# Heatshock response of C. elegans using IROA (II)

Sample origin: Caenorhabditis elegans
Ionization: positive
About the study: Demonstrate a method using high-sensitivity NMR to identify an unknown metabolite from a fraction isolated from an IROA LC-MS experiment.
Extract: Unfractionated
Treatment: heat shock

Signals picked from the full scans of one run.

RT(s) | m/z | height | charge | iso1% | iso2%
55 | 87.0545 | 5.8e6 | - | - | -
55 | 292.1979 | 2.8e6 | - | - | -
55 | 154.0742 | 2.1e6 | - | - | -
55 | 376.1922 | 1.8e6 | - | - | -
55 | 288.1760 | 1.6e6 | - | - | -
55 | 105.0651 | 1.0e7 | - | - | -
55 | 171.0458 | 5.1e6 | - | - | -
55 | 85.0478 | 4.7e6 | - | - | -
55 | 104.0617 | 3.7e6 | - | - | -
55 | 375.1891 | 3.5e6 | - | - | -
55 | 297.2147 | 2.2e6 | - | - | -
55 | 304.1616 | 1.8e6 | - | - | -
56 | 238.1753 | 1.8e7 | - | - | -
56 | 245.1988 | 1.8e7 | - | - | -
56 | 133.0600 | 1.6e7 | - | - | -
56 | 243.1921 | 1.5e7 | - | - | -
56 | 132.0567 | 9.4e6 | - | - | -
56 | 103.0584 | 8.1e6 | - | - | -
56 | 119.0838 | 7.5e6 | - | - | -
56 | 161.0589 | 7.0e6 | - | - | -
56 | 160.0552 | 4.6e6 | - | - | -
56 | 106.0774 | 3.6e6 | - | - | -
56 | 215.0177 | 3.2e6 | - | - | -
56 | 191.0330 | 2.2e6 | - | - | -
56 | 298.2182 | 2.0e6 | - | - | -
56 | 156.0421 | 2.0e7 | 1 | 14 | 8
56 | 145.0851 | 1.3e7 | - | - | -
56 | 88.0579 | 1.1e7 | - | - | -
56 | 177.0618 | 9.4e6 | - | - | -
56 | 144.0817 | 7.6e6 | - | - | -
56 | 257.1471 | 5.1e6 | - | - | -
56 | 262.1639 | 3.9e6 | - | - | -
56 | 124.1002 | 3.2e6 | - | - | -
56 | 219.0312 | 3.1e6 | - | - | -
56 | 258.1503 | 2.6e6 | - | - | -
56 | 143.0784 | 2.1e6 | - | - | -
56 | 383.1328 | 1.9e6 | - | - | -
56 | 379.1196 | 1.8e6 | - | - | -
56 | 137.0662 | 1.7e6 | - | - | -
56 | 181.0753 | 8.1e6 | - | - | -
56 | 87.0441 | 5.7e6 | - | - | -
56 | 171.0700 | 3.2e6 | - | - | -
56 | 378.1160 | 2.8e6 | - | - | -
56 | 90.0735 | 2.5e6 | - | - | -
56 | 306.2136 | 2.1e6 | - | - | -
56 | 388.1494 | 1.9e6 | - | - | -
56 | 278.1373 | 1.7e6 | - | - | -
56 | 286.2149 | 1.7e7 | 1 | 17 | 10
56 | 189.1346 | 1.5e7 | - | - | -
56 | 285.2115 | 1.2e7 | - | - | -
56 | 284.2082 | 1.1e7 | - | - | -
56 | 196.1582 | 1.0e7 | - | - | -
56 | 280.1948 | 9.8e6 | 1 | 32 | 28
56 | 176.1031 | 9.7e6 | - | - | -
56 | 290.2282 | 7.2e6 | - | - | -
56 | 190.1380 | 6.2e6 | - | - | -
56 | 291.2316 | 5.7e6 | - | - | -
56 | 195.1548 | 5.7e6 | - | - | -
56 | 283.2048 | 5.5e6 | - | - | -
56 | 86.0601 | 5.3e6 | - | - | -
56 | 166.1259 | 5.0e6 | - | - | -
56 | 203.0572 | 4.4e6 | - | - | -
56 | 289.2249 | 3.8e6 | - | - | -
56 | 209.0728 | 3.2e6 | - | - | -
56 | 177.1064 | 2.8e6 | - | - | -
56 | 178.0651 | 2.2e6 | - | - | -
56 | 166.0534 | 2.2e6 | - | - | -
56 | 180.0717 | 2.1e6 | - | - | -
56 | 230.0982 | 1.8e6 | - | - | -
56 | 261.1606 | 1.8e6 | - | - | -
56 | 273.1209 | 1.6e6 | - | - | -
57 | 199.0438 | 5.0e6 | - | - | -
57 | 203.0526 | 4.9e6 | - | - | -
57 | 159.0765 | 4.7e6 | - | - | -
57 | 182.1232 | 2.8e6 | - | - | -
57 | 208.0694 | 2.4e6 | - | - | -
57 | 204.1174 | 2.2e6 | - | - | -
57 | 194.1514 | 2.0e6 | - | - | -
57 | 203.1140 | 1.6e6 | - | - | -
57 | 252.1078 | 1.9e7 | - | - | -
57 | 258.1279 | 1.6e7 | - | - | -
57 | 255.1178 | 1.2e7 | - | - | -
57 | 257.1245 | 1.2e7 | - | - | -
57 | 253.1111 | 1.1e7 | - | - | -
57 | 256.1212 | 7.5e6 | - | - | -
57 | 254.1145 | 6.2e6 | - | - | -
57 | 260.1346 | 6.2e6 | - | - | -
57 | 261.1380 | 5.8e6 | - | - | -
57 | 259.1312 | 5.6e6 | - | - | -
57 | 198.0891 | 3.4e6 | 1 | 22 | -
57 | 198.0972 | 3.1e6 | - | - | -
57 | 279.1065 | 2.8e6 | - | - | -
57 | 275.0930 | 2.3e6 | - | - | -
57 | 203.1058 | 2.2e6 | - | - | -
57 | 290.0636 | 2.2e6 | - | - | -
57 | 253.2052 | 2.0e6 | - | - | -
57 | 214.0823 | 1.8e6 | - | - | -
57 | 278.1032 | 1.7e6 | - | - | -
57 | 274.0897 | 5.1e6 | - | - | -
57 | 348.2087 | 4.9e6 | - | - | -
57 | 341.1853 | 4.4e6 | - | - | -
57 | 413.1917 | 4.2e6 | - | - | -
57 | 400.1481 | 4.1e6 | 1 | 41 | -
57 | 340.1820 | 2.5e6 | - | - | -
57 | 277.0998 | 2.4e6 | - | - | -
57 | 72.0809 | 2.4e6 | - | - | -
57 | 102.0736 | 1.7e6 | - | - | -
57 | 296.0837 | 1.7e6 | - | - | -
57 | 146.0811 | 1.6e6 | - | - | -
58 | 119.1000 | 1.7e7 | - | - | -
58 | 98.0601 | 8.8e6 | - | - | -
58 | 103.0769 | 5.3e6 | - | - | -
58 | 280.1096 | 3.7e6 | 1 | 30 | -
58 | 249.1921 | 3.0e6 | - | - | -
58 | 347.2054 | 2.9e6 | - | - | -
58 | 99.0635 | 2.5e6 | - | - | -
58 | 93.1208 | 1.9e6 | - | - | -
58 | 123.0757 | 1.9e7 | - | - | -
58 | 343.1919 | 1.7e7 | 1 | 29 | 9
58 | 337.1717 | 1.2e7 | - | - | -
58 | 181.0332 | 1.2e7 | 1 | 15 | -
58 | 185.0466 | 1.1e7 | - | - | -
58 | 342.1886 | 9.5e6 | - | - | -
58 | 122.0724 | 7.0e6 | - | - | -
58 | 338.1752 | 6.7e6 | - | - | -
58 | 399.1446 | 5.7e6 | - | - | -
58 | 414.1951 | 4.6e6 | - | - | -
58 | 349.2121 | 4.3e6 | - | - | -
58 | 123.0844 | 4.0e6 | - | - | -
58 | 186.0530 | 3.6e6 | - | - | -
58 | 203.1859 | 3.3e6 | - | - | -
58 | 182.0397 | 3.3e6 | - | - | -
58 | 254.2088 | 3.1e6 | - | - | -
58 | 89.1074 | 2.9e6 | - | - | -
58 | 339.1786 | 2.9e6 | - | - | -
58 | 154.0951 | 2.8e6 | - | - | -
58 | 184.0433 | 2.7e6 | - | - | -
58 | 346.2020 | 2.3e6 | - | - | -
58 | 126.0945 | 2.2e6 | - | - | -
58 | 202.1825 | 1.9e6 | - | - | -
58 | 209.2060 | 1.8e6 | - | - | -
58 | 160.0576 | 6.4e6 | - | - | -
58 | 116.0456 | 5.0e6 | 1 | 15 | -
58 | 119.0556 | 4.7e6 | - | - | -
58 | 173.0428 | 4.5e6 | - | - | -
58 | 200.1757 | 4.5e6 | - | - | -
58 | 162.0614 | 4.3e6 | - | - | -
58 | 207.1993 | 3.8e6 | - | - | -
58 | 118.0828 | 2.9e6 | - | - | -
58 | 201.1790 | 2.7e6 | - | - | -
58 | 412.1883 | 2.1e6 | - | - | -
58 | 117.0519 | 2.0e6 | - | - | -
58 | 206.1959 | 1.9e6 | - | - | -
58 | 210.2094 | 1.6e6 | - | - | -
59 | 202.0840 | 1.3e7 | - | - | -
59 | 164.0709 | 6.3e6 | - | - | -
59 | 179.0373 | 4.9e6 | - | - | -
59 | 201.0806 | 4.6e6 | - | - | -
59 | 270.1005 | 2.2e6 | - | - | -
59 | 197.0672 | 7.6e6 | 1 | 16 | 8
59 | 105.0740 | 7.3e6 | - | - | -
59 | 391.1130 | 4.0e6 | - | - | -
59 | 393.1198 | 3.3e6 | - | - | -
59 | 390.1096 | 2.8e6 | - | - | -
59 | 185.0575 | 2.4e6 | - | - | -
59 | 119.0719 | 2.2e6 | - | - | -
59 | 114.0551 | 2.1e6 | - | - | -
59 | 491.1803 | 1.6e6 | 1 | 41 | -
59 | 365.1055 | 1.6e7 | - | - | -
59 | 376.1423 | 1.1e7 | - | - | -
59 | 366.1089 | 9.3e6 | 1 | 33 | -
59 | 375.1390 | 9.1e6 | - | - | -
59 | 107.0807 | 8.5e6 | - | - | -
59 | 377.1456 | 7.5e6 | - | - | -
59 | 374.1356 | 7.3e6 | - | - | -
59 | 381.0793 | 6.5e6 | - | - | -
59 | 392.1164 | 4.7e6 | - | - | -
59 | 373.1323 | 4.3e6 | - | - | -
59 | 382.0827 | 3.9e6 | 1 | 28 | -
59 | 190.0467 | 3.4e6 | - | - | -
59 | 195.1993 | 3.1e6 | - | - | -
59 | 372.1289 | 2.6e6 | - | - | -
59 | 435.1814 | 2.2e6 | 1 | 44 | 27
59 | 189.1791 | 2.2e6 | - | - | -
59 | 389.1063 | 1.9e6 | - | - | -
59 | 198.1236 | 1.7e6 | - | - | -
60 | 112.9999 | 4.8e6 | - | - | -
60 | 443.2082 | 3.7e6 | - | - | -
60 | 187.0367 | 3.4e6 | 1 | 23 | 28
60 | 442.2048 | 3.3e6 | - | - | -
60 | 433.1747 | 2.6e6 | - | - | -
60 | 335.1464 | 2.6e6 | - | - | -
60 | 441.2015 | 2.0e6 | - | - | -
60 | 434.1781 | 1.8e6 | - | - | -
60 | 450.2003 | 1.7e6 | 1 | 43 | -
60 | 446.1870 | 1.7e6 | - | - | -
60 | 138.1221 | 1.6e7 | - | - | -
60 | 119.0807 | 1.6e7 | - | - | -
60 | 326.1163 | 2.7e6 | - | - | -
60 | 85.0284 | 2.3e6 | - | - | -
60 | 372.1903 | 1.8e7 | 1 | 4 | -
60 | 325.1129 | 4.4e6 | - | - | -
60 | 432.1713 | 3.8e6 | - | - | -
60 | 444.2115 | 3.0e6 | - | - | -
60 | 197.2061 | 2.8e6 | - | - | -
60 | 265.1118 | 2.3e6 | - | - | -
60 | 89.0419 | 2.2e6 | - | - | -
60 | 337.1530 | 2.0e6 | - | - | -
61 | 369.1803 | 1.7e7 | - | - | -
61 | 368.1770 | 1.1e7 | - | - | -
61 | 367.1736 | 5.6e6 | - | - | -
61 | 188.1758 | 4.7e6 | - | - | -
61 | 366.1702 | 3.4e6 | - | - | -
61 | 336.1497 | 2.9e6 | - | - | -
61 | 334.1431 | 2.2e6 | - | - | -
61 | 133.1053 | 1.1e7 | - | - | -
61 | 137.1188 | 1.1e7 | - | - | -
61 | 134.1085 | 2.0e6 | - | - | -
61 | 136.1153 | 1.9e6 | - | - | -
61 | 127.0390 | 1.8e6 | - | - | -
61 | 112.0506 | 1.6e6 | - | - | -
61 | 365.1669 | 1.6e6 | - | - | -
61 | 458.1869 | 3.6e6 | - | - | -
61 | 469.2237 | 2.8e6 | - | - | -
61 | 459.1904 | 2.7e6 | - | - | -
61 | 470.2272 | 2.2e6 | - | - | -
61 | 219.1700 | 2.1e6 | - | - | -
61 | 211.1101 | 2.1e6 | - | - | -
61 | 245.0610 | 2.0e6 | - | - | -
61 | 212.1135 | 1.9e6 | - | - | -
61 | 229.2039 | 1.8e6 | - | - | -
61 | 467.2173 | 1.8e6 | - | - | -
61 | 463.2034 | 1.6e6 | - | - | -
61 | 122.1189 | 1.3e7 | - | - | -
61 | 138.0526 | 7.6e6 | - | - | -
61 | 181.0915 | 5.8e6 | - | - | -
61 | 73.0753 | 5.5e6 | - | - | -
61 | 202.1914 | 4.1e6 | - | - | -
61 | 176.0747 | 3.3e6 | - | - | -
61 | 231.1339 | 2.8e6 | - | - | -
61 | 143.0694 | 2.7e6 | - | - | -
61 | 212.2250 | 2.6e6 | - | - | -
61 | 72.0719 | 2.5e6 | - | - | -
61 | 468.2207 | 2.5e6 | - | - | -
61 | 204.0867 | 2.5e6 | - | - | -
61 | 180.0879 | 2.4e6 | - | - | -
61 | 119.1091 | 1.8e6 | - | - | -
61 | 139.0560 | 1.8e6 | - | - | -
61 | 211.2216 | 1.8e6 | - | - | -
62 | 74.0786 | 1.7e7 | - | - | -
62 | 175.0714 | 1.0e7 | - | - | -
62 | 257.1245 | 9.5e6 | - | - | -
62 | 105.0925 | 8.7e6 | - | - | -
62 | 71.0686 | 6.3e6 | - | - | -
62 | 502.1584 | 4.8e6 | - | - | -
62 | 104.0892 | 3.4e6 | - | - | -
62 | 236.1507 | 2.9e6 | 1 | 25 | -
62 | 122.0845 | 2.7e6 | - | - | -
62 | 164.1021 | 2.3e6 | - | - | -
62 | 500.1517 | 2.1e6 | - | - | -
62 | 203.1947 | 1.9e6 | - | - | -
62 | 232.1373 | 1.7e6 | - | - | -
62 | 489.1148 | 1.1e7 | - | - | -
62 | 490.1182 | 8.4e6 | 1 | 36 | 9
62 | 503.1618 | 4.2e6 | - | - | -
62 | 501.1551 | 3.8e6 | - | - | -
62 | 165.0861 | 3.1e6 | - | - | -
62 | 101.0792 | 1.8e6 | - | - | -
62 | 152.1377 | 1.5e7 | - | - | -
62 | 146.1652 | 1.1e7 | - | - | -
62 | 92.0617 | 9.9e6 | - | - | -
62 | 510.2127 | 2.2e6 | - | - | -
63 | 151.1344 | 4.7e6 | - | - | -
63 | 132.0673 | 2.9e6 | - | - | -
63 | 515.2294 | 1.7e6 | - | - | -
63 | 127.0502 | 3.9e6 | - | - | -
63 | 149.0823 | 1.6e7 | - | - | -
63 | 148.0789 | 3.2e6 | - | - | -
64 | 180.1155 | 1.8e7 | - | - | -
64 | 197.1228 | 1.7e7 | - | - | -
64 | 145.0689 | 1.3e7 | 1 | 18 | -
64 | 196.1194 | 7.5e6 | - | - | -
64 | 193.1095 | 7.1e6 | 1 | 20 | -
64 | 103.0769 | 4.4e6 | - | - | -
64 | 175.0988 | 4.1e6 | - | - | -
64 | 98.0601 | 3.8e6 | - | - | -
64 | 116.0791 | 1.8e6 | - | - | -
64 | 110.0600 | 1.6e6 | - | - | -
64 | 192.1059 | 1.9e7 | - | - | -
64 | 174.0954 | 1.1e7 | - | - | -
64 | 179.1122 | 9.6e6 | - | - | -
64 | 190.0781 | 4.5e6 | - | - | -
64 | 195.0362 | 4.3e6 | - | - | -
64 | 178.1088 | 4.3e6 | - | - | -
64 | 195.1161 | 2.4e6 | - | - | -
64 | 304.1614 | 2.1e6 | - | - | -
64 | 309.1781 | 1.9e6 | - | - | -
64 | 220.1079 | 1.8e6 | - | - | -
64 | 229.0585 | 1.6e6 | - | - | -
64 | 161.0920 | 9.1e6 | - | - | -
64 | 128.0706 | 7.6e6 | - | - | -
64 | 184.0581 | 3.9e6 | - | - | -
64 | 213.0845 | 3.9e6 | - | - | -
64 | 129.0739 | 2.6e6 | - | - | -
64 | 276.1188 | 2.6e6 | - | - | -
64 | 120.0928 | 2.0e6 | - | - | -
64 | 281.1357 | 1.8e6 | - | - | -
64 | 310.1815 | 1.8e6 | 1 | 25 | -
64 | 189.0745 | 1.6e6 | - | - | -
65 | 136.0337 | 7.2e6 | - | - | -
65 | 135.0303 | 6.5e6 | - | - | -
65 | 166.1088 | 3.7e6 | - | - | -
65 | 165.1055 | 2.2e6 | - | - | -
65 | 88.0215 | 2.5e6 | - | - | -
65 | 209.1703 | 1.4e7 | - | - | -
65 | 144.1019 | 5.9e6 | - | - | -
65 | 148.0966 | 4.2e6 | - | - | -
65 | 208.1670 | 3.7e6 | - | - | -
65 | 154.1169 | 3.1e6 | - | - | -
65 | 144.0845 | 2.1e6 | - | - | -
66 | 151.1254 | 2.2e6 | - | - | -
66 | 143.0815 | 1.0e7 | - | - | -
66 | 205.1182 | 4.9e6 | - | - | -
66 | 219.0974 | 4.2e6 | - | - | -
66 | 213.1449 | 3.9e6 | - | - | -
66 | 144.0849 | 2.8e6 | - | - | -
66 | 224.1142 | 2.2e6 | - | - | -
66 | 222.1075 | 2.0e6 | - | - | -
66 | 206.1216 | 2.0e6 | - | - | -
66 | 220.1008 | 1.9e6 | - | - | -
66 | 145.0882 | 1.9e6 | - | - | -
66 | 266.1234 | 1.9e6 | - | - | -
66 | 282.1181 | 1.7e6 | - | - | -
66 | 212.1416 | 2.5e6 | - | - | -
66 | 504.1923 | 1.6e6 | 1 | 35 | -
66 | 187.1077 | 1.6e6 | - | - | -
67 | 315.1298 | 1.8e7 | - | - | -
67 | 310.1131 | 1.6e7 | - | - | -
67 | 316.1333 | 1.6e7 | 1 | 32 | 27
67 | 314.1265 | 9.7e6 | - | - | -
67 | 311.1165 | 8.3e6 | - | - | -
67 | 320.1467 | 6.7e6 | - | - | -
67 | 319.1433 | 5.5e6 | - | - | -
67 | 321.1500 | 5.3e6 | - | - | -
67 | 313.1232 | 4.9e6 | - | - | -
67 | 312.1199 | 3.5e6 | - | - | -
67 | 490.1767 | 1.8e6 | 1 | 46 | -
67 | 195.0427 | 4.1e6 | - | - | -
67 | 204.0346 | 4.0e6 | 1 | 22 | 22
67 | 192.0325 | 2.7e6 | - | - | -
67 | 207.0448 | 1.8e6 | - | - | -
67 | 201.0159 | 1.9e7 | 1 | 22 | 21
67 | 239.1259 | 1.8e6 | - | - | -
68 | 381.0792 | 1.5e7 | 1 | 15 | -
68 | 85.0284 | 1.2e7 | 1 | 5 | -
68 | 204.0260 | 9.0e6 | - | - | -
68 | 230.0957 | 4.2e6 | - | - | -
68 | 432.1712 | 4.0e6 | 1 | 31 | 23
68 | 118.1226 | 2.3e6 | - | - | -
68 | 98.9842 | 2.0e6 | - | - | -
68 | 231.0991 | 2.0e6 | - | - | -
68 | 362.0969 | 1.8e6 | - | - | -
68 | 238.1226 | 1.6e6 | - | - | -
68 | 127.0390 | 1.7e7 | 1 | 7 | -
68 | 325.1128 | 1.4e7 | - | - | -
68 | 198.0962 | 6.5e6 | - | - | -
68 | 289.0917 | 5.3e6 | 1 | 14 | -
68 | 259.0812 | 3.4e6 | 1 | 13 | -
68 | 191.0389 | 1.9e6 | - | - | -
68 | 435.1812 | 1.7e6 | - | - | -
68 | 367.1101 | 1.7e6 | - | - | -
68 | 180.0867 | 7.5e6 | - | - | -
68 | 114.0914 | 5.0e6 | - | - | -
69 | 84.0808 | 1.9e7 | - | - | -
69 | 366.1087 | 7.4e6 | - | - | -
69 | 97.0285 | 6.1e6 | - | - | -
69 | 163.0600 | 5.2e6 | - | - | -
69 | 175.1078 | 3.8e6 | - | - | -
69 | 180.1244 | 2.1e6 | - | - | -
69 | 707.2221 | 1.9e6 | 1 | 32 | -
69 | 443.0483 | 1.9e6 | 1 | 16 | -
69 | 181.1279 | 1.7e6 | - | - | -
70 | 299.1826 | 3.8e6 | - | - | -
70 | 294.1658 | 3.5e6 | - | - | -
70 | 343.1234 | 3.5e6 | 1 | 13 | -
70 | 300.1860 | 3.0e6 | 1 | 26 | 18
70 | 182.1313 | 2.5e6 | - | - | -
70 | 326.1162 | 2.3e6 | - | - | -
70 | 370.0831 | 1.8e6 | 2 | 38 | -
70 | 295.1693 | 1.7e6 | - | - | -
70 | 200.0441 | 3.2e6 | 2 | 13 | -
71 | 190.1269 | 2.7e6 | - | - | -
71 | 197.1504 | 3.2e6 | - | - | -
71 | 205.1004 | 2.1e6 | - | - | -
71 | 198.0769 | 5.4e6 | - | - | -
71 | 189.1235 | 5.1e6 | - | - | -
71 | 196.1471 | 2.1e6 | - | - | -
71 | 132.0656 | 1.9e6 | - | - | -
71 | 191.1301 | 1.7e6 | - | - | -
72 | 141.9587 | 8.6e6 | - | - | -
